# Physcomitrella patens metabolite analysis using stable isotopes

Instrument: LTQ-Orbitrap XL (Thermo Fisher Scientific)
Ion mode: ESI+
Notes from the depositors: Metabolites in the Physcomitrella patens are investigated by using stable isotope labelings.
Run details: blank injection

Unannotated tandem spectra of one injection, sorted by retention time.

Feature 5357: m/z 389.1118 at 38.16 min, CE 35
[
296.904 / 1000
370.948 / 474
324.967 / 240
148.938 / 169
343.213 / 131
166.929 / 111
223.134 / 102
326.076 / 92
309.102 / 65
281.175 / 63
134.105 / 50
307.151 / 45
344.036 / 38
331.061 / 37
133.141 / 33
219.214 / 29
344.851 / 28
313.142 / 28
]

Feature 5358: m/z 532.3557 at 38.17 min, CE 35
[
487.154 / 1000
431.185 / 457
450.958 / 51
469.071 / 38
375.184 / 33
513.575 / 23
]

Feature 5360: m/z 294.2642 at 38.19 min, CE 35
[
249.056 / 1000
277.302 / 161
250.064 / 91
275.217 / 85
259.321 / 31
235.274 / 20
]

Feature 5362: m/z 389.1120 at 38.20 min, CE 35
[
297.080 / 1000
371.128 / 391
325.100 / 238
342.984 / 182
326.075 / 124
223.180 / 115
167.190 / 105
344.138 / 98
348.006 / 96
372.184 / 68
353.194 / 60
133.128 / 59
309.064 / 46
307.195 / 45
373.153 / 44
261.064 / 40
183.196 / 40
283.180 / 36
]

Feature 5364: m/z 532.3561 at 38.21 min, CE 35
[
487.322 / 1000
431.299 / 385
468.853 / 99
451.045 / 45
375.258 / 36
433.276 / 30
485.989 / 21
445.240 / 20
]

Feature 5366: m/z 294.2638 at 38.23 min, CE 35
[
249.061 / 1000
277.224 / 158
275.230 / 103
250.060 / 83
276.296 / 60
259.221 / 22
]

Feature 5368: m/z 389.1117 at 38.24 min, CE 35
[
296.954 / 1000
370.831 / 260
371.458 / 179
342.836 / 128
325.016 / 119
326.079 / 98
344.103 / 73
166.869 / 60
222.992 / 60
347.853 / 59
346.719 / 57
307.121 / 56
149.116 / 51
329.978 / 49
137.151 / 40
135.034 / 40
283.247 / 37
284.137 / 33
]

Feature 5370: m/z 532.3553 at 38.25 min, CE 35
[
487.333 / 1000
431.187 / 490
486.687 / 266
468.934 / 109
513.825 / 71
451.154 / 59
375.285 / 55
242.754 / 38
346.191 / 28
496.471 / 27
275.006 / 26
409.258 / 22
]

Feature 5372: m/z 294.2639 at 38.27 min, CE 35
[
249.048 / 1000
277.230 / 162
250.167 / 128
275.140 / 110
276.227 / 61
235.104 / 39
259.227 / 39
253.229 / 33
173.086 / 30
237.235 / 27
252.169 / 21
123.155 / 21
]

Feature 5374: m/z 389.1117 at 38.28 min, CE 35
[
297.002 / 1000
371.008 / 483
324.947 / 227
149.117 / 162
343.020 / 147
326.191 / 108
344.119 / 92
309.192 / 49
166.899 / 47
372.354 / 45
347.953 / 41
281.124 / 35
135.920 / 33
330.217 / 32
157.199 / 31
331.217 / 31
307.108 / 31
225.143 / 31
]

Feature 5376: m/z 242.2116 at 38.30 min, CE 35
[
189.207 / 1000
225.172 / 923
224.221 / 789
97.120 / 115
200.915 / 109
123.071 / 67
125.165 / 66
111.042 / 61
233.143 / 56
151.012 / 51
137.160 / 50
142.923 / 39
83.078 / 35
221.188 / 32
147.047 / 31
121.040 / 27
84.980 / 24
161.137 / 23
]

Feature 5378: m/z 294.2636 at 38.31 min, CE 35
[
249.073 / 1000
277.240 / 124
250.110 / 105
275.153 / 80
259.230 / 25
]

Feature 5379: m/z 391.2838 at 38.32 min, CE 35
[
149.112 / 1000
278.857 / 474
167.084 / 216
298.973 / 153
372.874 / 97
327.825 / 84
297.051 / 66
345.058 / 59
346.064 / 53
379.437 / 37
350.114 / 35
265.093 / 30
224.958 / 29
169.052 / 28
355.255 / 28
113.136 / 25
167.939 / 24
]

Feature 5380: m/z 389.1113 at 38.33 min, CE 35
[
297.013 / 1000
370.887 / 355
325.098 / 285
342.977 / 148
149.163 / 147
344.156 / 77
326.088 / 73
348.083 / 67
137.035 / 49
167.023 / 48
353.194 / 43
223.099 / 42
153.167 / 38
281.127 / 38
178.211 / 35
251.199 / 33
301.211 / 30
333.117 / 29
]

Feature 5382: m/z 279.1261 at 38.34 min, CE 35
[
235.029 / 1000
193.120 / 756
221.111 / 549
263.159 / 438
252.950 / 248
204.883 / 186
207.160 / 167
261.249 / 150
209.070 / 129
237.167 / 112
201.203 / 98
149.151 / 74
167.029 / 51
243.174 / 46
179.043 / 38
225.121 / 36
233.075 / 34
211.015 / 32
]

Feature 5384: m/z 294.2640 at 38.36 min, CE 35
[
249.093 / 1000
277.311 / 137
250.127 / 102
275.123 / 75
276.313 / 37
254.003 / 24
237.098 / 22
259.309 / 22
]

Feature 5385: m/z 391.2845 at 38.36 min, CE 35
[
149.040 / 1000
278.846 / 378
167.047 / 229
298.938 / 177
373.238 / 165
260.280 / 143
260.929 / 62
328.178 / 56
354.906 / 37
327.296 / 33
169.149 / 27
237.137 / 27
355.673 / 22
350.235 / 21
223.087 / 20
]

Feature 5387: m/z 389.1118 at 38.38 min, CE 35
[
297.058 / 1000
371.138 / 266
343.039 / 156
149.081 / 116
326.137 / 114
325.088 / 106
166.923 / 98
344.050 / 65
223.151 / 55
330.239 / 37
370.170 / 34
380.250 / 34
331.113 / 31
136.944 / 30
372.249 / 27
295.143 / 26
284.344 / 22
354.207 / 22
]

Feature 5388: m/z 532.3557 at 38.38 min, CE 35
[
487.123 / 1000
431.232 / 407
468.907 / 59
375.275 / 34
513.512 / 29
451.068 / 28
]

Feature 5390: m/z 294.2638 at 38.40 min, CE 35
[
249.038 / 1000
277.227 / 133
250.118 / 106
275.124 / 72
235.155 / 21
237.213 / 21
251.185 / 20
]

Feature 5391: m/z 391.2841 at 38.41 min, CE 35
[
149.139 / 1000
279.056 / 455
298.971 / 238
373.181 / 213
166.972 / 206
297.864 / 79
345.882 / 45
329.192 / 44
349.686 / 42
296.999 / 31
355.131 / 25
348.222 / 24
374.405 / 22
331.254 / 21
]

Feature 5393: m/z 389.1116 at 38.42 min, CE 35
[
296.992 / 1000
325.001 / 224
371.365 / 217
370.690 / 186
149.067 / 133
343.080 / 125
326.129 / 102
344.257 / 79
223.097 / 77
309.193 / 57
166.887 / 55
367.299 / 32
345.240 / 30
209.191 / 30
353.105 / 26
282.882 / 26
210.235 / 25
269.213 / 24
]

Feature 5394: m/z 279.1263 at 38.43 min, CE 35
[
235.078 / 1000
193.066 / 727
263.082 / 563
221.087 / 473
207.078 / 308
261.283 / 253
252.918 / 177
209.181 / 166
205.054 / 117
149.150 / 95
243.222 / 84
201.167 / 73
237.227 / 71
225.112 / 60
167.084 / 48
195.107 / 35
239.085 / 33
223.040 / 33
]

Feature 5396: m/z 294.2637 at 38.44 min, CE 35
[
249.053 / 1000
277.227 / 159
250.132 / 106
275.048 / 87
276.252 / 39
259.177 / 27
173.178 / 25
253.068 / 24
235.224 / 21
]

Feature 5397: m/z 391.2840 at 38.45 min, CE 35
[
149.103 / 1000
279.013 / 364
167.015 / 170
299.161 / 122
373.172 / 115
383.270 / 46
355.314 / 43
347.673 / 41
328.257 / 32
345.193 / 27
345.898 / 23
270.846 / 22
]

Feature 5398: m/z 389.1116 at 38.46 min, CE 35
[
297.058 / 1000
371.083 / 312
342.928 / 185
325.060 / 177
166.834 / 111
344.130 / 94
370.384 / 87
326.120 / 83
307.124 / 51
380.290 / 51
353.366 / 43
132.965 / 42
137.136 / 39
347.957 / 39
355.340 / 36
387.157 / 36
281.051 / 34
169.148 / 34
]

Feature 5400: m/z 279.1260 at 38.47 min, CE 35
[
235.154 / 1000
193.134 / 846
221.012 / 495
263.058 / 469
261.117 / 231
207.048 / 217
252.987 / 215
205.001 / 194
209.062 / 114
201.118 / 84
237.055 / 77
243.306 / 61
167.079 / 58
149.022 / 47
210.888 / 31
227.112 / 29
219.279 / 28
239.130 / 25
]

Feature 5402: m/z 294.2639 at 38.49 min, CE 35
[
249.042 / 1000
277.235 / 153
250.018 / 92
275.176 / 85
237.263 / 60
235.231 / 32
276.331 / 27
173.143 / 25
122.990 / 24
]

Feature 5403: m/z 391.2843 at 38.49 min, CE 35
[
149.123 / 1000
279.147 / 440
166.996 / 305
373.142 / 241
299.086 / 173
260.079 / 102
260.731 / 98
370.348 / 72
374.078 / 62
151.099 / 42
298.354 / 42
328.077 / 42
350.909 / 25
333.187 / 25
224.998 / 24
354.824 / 24
382.183 / 24
277.814 / 24
]

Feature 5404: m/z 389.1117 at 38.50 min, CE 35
[
296.938 / 1000
370.962 / 299
325.080 / 156
343.103 / 155
149.114 / 111
326.204 / 97
344.217 / 91
166.855 / 69
134.954 / 59
223.180 / 51
372.263 / 49
281.252 / 49
133.014 / 45
342.229 / 45
307.207 / 43
309.148 / 39
329.827 / 36
353.163 / 34
]

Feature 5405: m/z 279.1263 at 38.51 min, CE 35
[
235.094 / 1000
193.117 / 811
263.102 / 547
221.009 / 413
261.172 / 260
207.155 / 242
252.987 / 227
204.921 / 191
209.131 / 133
237.024 / 100
243.225 / 85
167.160 / 70
225.039 / 68
239.086 / 56
178.916 / 48
201.093 / 47
259.063 / 31
139.068 / 30
]

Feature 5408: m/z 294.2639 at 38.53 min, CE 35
[
249.055 / 1000
277.159 / 190
250.093 / 117
275.257 / 99
237.151 / 89
123.148 / 32
276.114 / 31
259.027 / 27
173.152 / 25
235.100 / 24
]

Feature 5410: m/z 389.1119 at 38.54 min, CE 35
[
296.994 / 1000
370.834 / 330
343.019 / 242
325.151 / 200
149.045 / 187
166.928 / 119
326.232 / 79
344.095 / 55
280.809 / 53
372.912 / 53
307.211 / 52
223.134 / 47
225.080 / 46
135.052 / 45
353.126 / 44
283.123 / 42
177.133 / 28
191.189 / 27
]

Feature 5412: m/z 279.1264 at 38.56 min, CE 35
[
234.976 / 1000
193.025 / 853
263.132 / 500
221.074 / 478
253.009 / 253
261.194 / 225
207.040 / 212
204.903 / 155
209.046 / 139
237.102 / 126
243.261 / 118
149.182 / 85
166.912 / 80
201.226 / 63
239.004 / 61
179.072 / 48
219.058 / 43
224.996 / 40
]

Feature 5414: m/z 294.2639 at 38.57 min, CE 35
[
249.089 / 1000
277.335 / 153
250.144 / 98
275.154 / 81
237.045 / 76
276.174 / 29
123.106 / 25
173.113 / 24
253.963 / 22
259.254 / 21
]

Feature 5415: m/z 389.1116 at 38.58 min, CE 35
[
297.043 / 1000
371.120 / 374
149.133 / 129
325.106 / 108
343.253 / 104
344.197 / 99
326.063 / 89
307.207 / 72
166.943 / 66
372.309 / 46
285.051 / 37
354.360 / 37
223.061 / 36
331.343 / 33
370.019 / 29
309.827 / 27
227.267 / 25
366.198 / 24
]

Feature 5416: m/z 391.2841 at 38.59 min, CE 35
[
149.099 / 1000
278.949 / 300
167.009 / 238
373.212 / 185
298.931 / 157
260.165 / 112
260.804 / 74
327.967 / 66
278.166 / 50
374.384 / 39
296.972 / 37
333.159 / 28
353.099 / 24
282.208 / 21
195.126 / 21
355.277 / 20
]

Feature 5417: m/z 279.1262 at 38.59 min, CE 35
[
235.013 / 1000
193.077 / 701
220.998 / 475
263.089 / 429
253.008 / 289
261.216 / 239
207.066 / 182
204.932 / 176
237.170 / 118
209.019 / 110
149.117 / 71
166.956 / 64
243.309 / 64
179.055 / 51
201.136 / 51
203.200 / 41
211.034 / 40
225.051 / 36
]

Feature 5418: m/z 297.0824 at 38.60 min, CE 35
[
281.075 / 1000
251.212 / 25
]

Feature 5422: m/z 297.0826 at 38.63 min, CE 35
[
281.060 / 1000
279.231 / 108
251.146 / 21
]

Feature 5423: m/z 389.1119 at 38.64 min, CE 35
[
297.031 / 1000
371.006 / 426
343.024 / 160
166.939 / 156
325.229 / 127
148.985 / 90
326.097 / 83
343.794 / 71
133.132 / 62
372.073 / 49
281.065 / 33
330.696 / 32
135.158 / 30
283.060 / 28
251.117 / 26
273.310 / 25
223.202 / 25
267.205 / 23
]

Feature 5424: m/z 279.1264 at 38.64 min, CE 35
[
234.996 / 1000
193.062 / 932
221.095 / 480
263.038 / 448
253.068 / 253
207.106 / 246
261.182 / 199
204.860 / 173
209.171 / 122
201.134 / 82
243.299 / 82
149.097 / 66
237.105 / 50
219.091 / 34
167.056 / 33
227.131 / 30
239.112 / 30
211.013 / 29
]

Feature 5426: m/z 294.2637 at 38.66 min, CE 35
[
249.038 / 1000
277.214 / 179
250.085 / 136
275.134 / 97
237.063 / 43
123.119 / 32
276.041 / 29
253.121 / 22
]

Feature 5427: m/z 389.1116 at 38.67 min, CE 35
[
297.031 / 1000
371.048 / 227
343.163 / 206
149.064 / 121
325.171 / 112
166.830 / 104
344.125 / 93
326.305 / 76
136.976 / 53
307.175 / 52
361.380 / 47
353.113 / 43
368.389 / 38
313.660 / 35
369.895 / 35
347.380 / 34
136.044 / 32
223.133 / 31
]

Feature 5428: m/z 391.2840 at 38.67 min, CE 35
[
149.096 / 1000
278.911 / 343
373.172 / 193
166.986 / 180
298.964 / 133
345.143 / 39
345.868 / 38
369.913 / 33
349.358 / 32
327.789 / 28
310.187 / 27
297.112 / 26
298.013 / 26
333.231 / 24
187.212 / 21
347.947 / 20
]

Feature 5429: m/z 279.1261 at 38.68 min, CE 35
[
235.071 / 1000
193.054 / 815
221.001 / 576
263.068 / 520
253.049 / 322
261.099 / 237
207.077 / 176
204.944 / 156
236.976 / 98
201.124 / 91
209.076 / 91
179.048 / 64
167.047 / 63
149.173 / 62
223.272 / 50
211.018 / 43
262.016 / 39
95.055 / 25
]

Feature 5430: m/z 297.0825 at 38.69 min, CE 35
[
281.131 / 1000
279.316 / 130
]

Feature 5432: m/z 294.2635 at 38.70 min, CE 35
[
249.056 / 1000
277.285 / 173
275.230 / 120
250.109 / 105
237.231 / 35
259.200 / 32
173.028 / 22
257.218 / 21
]

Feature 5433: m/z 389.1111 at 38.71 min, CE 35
[
296.961 / 1000
371.059 / 403
343.126 / 179
326.118 / 151
148.939 / 131
325.108 / 128
344.122 / 86
353.224 / 50
255.079 / 48
307.051 / 43
137.119 / 41
223.178 / 40
372.278 / 39
167.213 / 34
226.757 / 29
380.432 / 23
280.904 / 23
285.221 / 21
]

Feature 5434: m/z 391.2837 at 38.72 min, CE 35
[
149.123 / 1000
279.000 / 534
167.013 / 176
373.017 / 171
299.116 / 158
259.894 / 126
374.366 / 49
370.290 / 48
347.899 / 38
195.053 / 38
298.285 / 36
345.757 / 35
328.046 / 33
361.201 / 32
237.269 / 29
350.271 / 29
303.288 / 27
368.281 / 26
]

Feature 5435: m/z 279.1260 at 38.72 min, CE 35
[
235.082 / 1000
193.078 / 826
263.019 / 634
221.071 / 390
261.145 / 284
253.005 / 226
207.094 / 205
209.012 / 179
204.944 / 148
236.984 / 97
201.173 / 95
149.189 / 57
167.036 / 57
243.178 / 54
210.976 / 51
223.230 / 42
234.105 / 31
239.119 / 28
]

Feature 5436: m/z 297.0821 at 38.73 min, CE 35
[
281.088 / 1000
279.112 / 113
251.127 / 25
]

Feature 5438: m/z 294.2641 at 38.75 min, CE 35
[
249.085 / 1000
277.239 / 147
250.119 / 115
275.180 / 112
276.329 / 36
237.197 / 35
259.246 / 25
173.062 / 24
253.027 / 24
123.159 / 23
]

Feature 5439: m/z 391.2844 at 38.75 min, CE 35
[
149.035 / 1000
278.952 / 552
166.964 / 352
373.181 / 208
298.881 / 200
260.062 / 143
260.845 / 95
328.038 / 65
363.292 / 54
296.902 / 52
297.944 / 52
346.218 / 43
321.107 / 40
356.174 / 37
164.069 / 30
374.079 / 29
330.390 / 29
274.297 / 26
]

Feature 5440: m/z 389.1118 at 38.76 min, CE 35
[
296.987 / 1000
371.187 / 284
325.120 / 249
342.968 / 192
149.151 / 167
370.442 / 156
344.107 / 106
166.988 / 81
326.089 / 65
222.922 / 58
346.893 / 42
229.034 / 40
353.274 / 40
269.051 / 39
307.241 / 36
347.885 / 35
281.181 / 33
308.734 / 29
]

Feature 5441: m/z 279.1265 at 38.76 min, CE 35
[
235.066 / 1000
193.093 / 934
221.054 / 499
262.977 / 461
261.128 / 200
207.124 / 193
253.018 / 193
205.163 / 131
209.099 / 127
201.049 / 70
166.972 / 66
237.187 / 65
149.104 / 57
243.216 / 54
224.995 / 46
195.208 / 39
94.951 / 32
123.085 / 28
]

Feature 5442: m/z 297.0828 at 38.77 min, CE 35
[
281.085 / 1000
279.272 / 144
]

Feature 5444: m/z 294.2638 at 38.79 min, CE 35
[
249.084 / 1000
277.163 / 212
250.109 / 147
275.182 / 134
276.310 / 55
235.211 / 43
237.299 / 40
253.038 / 38
251.188 / 26
253.907 / 25
217.158 / 22
258.790 / 21
173.017 / 21
265.211 / 20
]

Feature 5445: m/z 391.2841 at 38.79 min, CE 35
[
149.043 / 1000
279.024 / 264
167.031 / 226
299.073 / 158
372.953 / 80
327.336 / 41
296.675 / 40
374.093 / 35
333.091 / 29
314.928 / 28
298.046 / 25
310.214 / 20
]

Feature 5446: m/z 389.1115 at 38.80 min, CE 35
[
297.060 / 1000
371.207 / 275
149.107 / 203
343.191 / 169
325.010 / 114
166.924 / 100
325.943 / 85
296.345 / 77
344.123 / 69
307.233 / 55
353.073 / 55
223.104 / 54
370.458 / 48
285.149 / 41
267.149 / 39
161.153 / 38
380.179 / 36
137.141 / 35
]

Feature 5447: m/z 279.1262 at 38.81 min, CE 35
[
235.052 / 1000
193.137 / 769
221.096 / 516
263.053 / 441
261.262 / 251
252.977 / 193
207.127 / 193
204.991 / 159
209.038 / 96
243.094 / 87
201.126 / 60
149.176 / 58
237.192 / 52
167.029 / 49
233.169 / 40
219.096 / 38
123.114 / 30
183.210 / 30
]

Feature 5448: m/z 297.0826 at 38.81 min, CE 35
[
281.173 / 1000
279.171 / 138
]

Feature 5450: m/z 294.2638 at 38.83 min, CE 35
[
249.050 / 1000
277.226 / 209
275.141 / 128
250.127 / 125
276.198 / 57
123.163 / 30
237.183 / 28
173.031 / 25
]

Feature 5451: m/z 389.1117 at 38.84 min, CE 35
[
296.958 / 1000
342.994 / 271
371.129 / 261
325.095 / 153
149.120 / 115
344.082 / 70
370.411 / 65
167.089 / 59
123.112 / 47
326.179 / 35
281.025 / 33
347.963 / 31
312.927 / 30
372.239 / 29
351.100 / 29
353.399 / 25
222.931 / 24
307.166 / 23
]

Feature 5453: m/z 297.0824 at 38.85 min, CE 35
[
281.085 / 1000
279.248 / 114
250.919 / 29
]

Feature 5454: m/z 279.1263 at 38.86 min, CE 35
[
235.023 / 1000
193.164 / 688
220.960 / 441
263.062 / 432
253.067 / 222
261.261 / 196
207.098 / 179
204.885 / 172
209.149 / 150
149.127 / 79
237.080 / 77
201.093 / 66
239.095 / 53
167.107 / 46
179.138 / 40
211.082 / 39
243.246 / 35
224.999 / 32
]

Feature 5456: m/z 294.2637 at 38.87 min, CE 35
[
249.046 / 1000
277.245 / 246
250.002 / 125
275.193 / 110
237.153 / 54
253.108 / 52
235.271 / 43
259.278 / 33
217.099 / 28
257.024 / 27
109.049 / 22
247.159 / 20
]

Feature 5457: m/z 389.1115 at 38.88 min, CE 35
[
297.021 / 1000
325.091 / 246
371.056 / 231
343.002 / 129
149.040 / 107
166.956 / 93
325.928 / 84
344.063 / 78
223.055 / 65
380.370 / 57
370.118 / 48
307.209 / 39
372.199 / 36
245.268 / 33
283.270 / 33
123.165 / 29
338.869 / 27
222.262 / 27
]

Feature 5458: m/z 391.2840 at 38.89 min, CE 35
[
149.135 / 1000
279.020 / 324
167.037 / 219
299.202 / 95
373.339 / 91
261.111 / 62
328.050 / 53
349.832 / 50
355.152 / 37
259.223 / 37
348.121 / 36
296.929 / 30
331.084 / 29
363.371 / 29
344.754 / 25
346.179 / 24
352.705 / 22
309.839 / 21
]

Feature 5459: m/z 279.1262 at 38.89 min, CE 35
[
235.008 / 1000
193.122 / 674
263.015 / 458
220.991 / 439
252.986 / 211
204.932 / 197
261.143 / 195
207.090 / 189
201.137 / 122
209.152 / 119
149.103 / 78
211.040 / 65
243.174 / 63
237.137 / 53
224.955 / 45
233.180 / 44
179.221 / 42
166.968 / 40
]

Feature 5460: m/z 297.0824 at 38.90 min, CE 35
[
281.075 / 1000
279.193 / 130
251.118 / 25
]

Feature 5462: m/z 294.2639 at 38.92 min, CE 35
[
249.030 / 1000
277.233 / 260
275.141 / 119
250.111 / 116
237.213 / 65
276.221 / 52
235.102 / 52
253.067 / 50
123.111 / 44
149.123 / 41
257.168 / 39
253.949 / 37
217.263 / 31
251.186 / 27
139.062 / 25
183.131 / 25
]

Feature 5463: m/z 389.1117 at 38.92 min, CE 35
[
297.106 / 1000
325.178 / 328
371.096 / 255
342.779 / 179
149.054 / 127
326.129 / 101
166.864 / 82
344.150 / 70
223.026 / 60
370.345 / 59
137.140 / 57
372.243 / 42
135.101 / 40
306.666 / 32
213.232 / 32
313.136 / 31
255.886 / 31
379.954 / 30
]

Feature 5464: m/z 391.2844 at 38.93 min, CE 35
[
149.108 / 1000
279.059 / 277
373.128 / 219
166.949 / 184
298.798 / 158
260.073 / 97
260.865 / 67
328.065 / 49
349.950 / 37
237.103 / 36
296.811 / 30
120.990 / 23
374.291 / 22
]
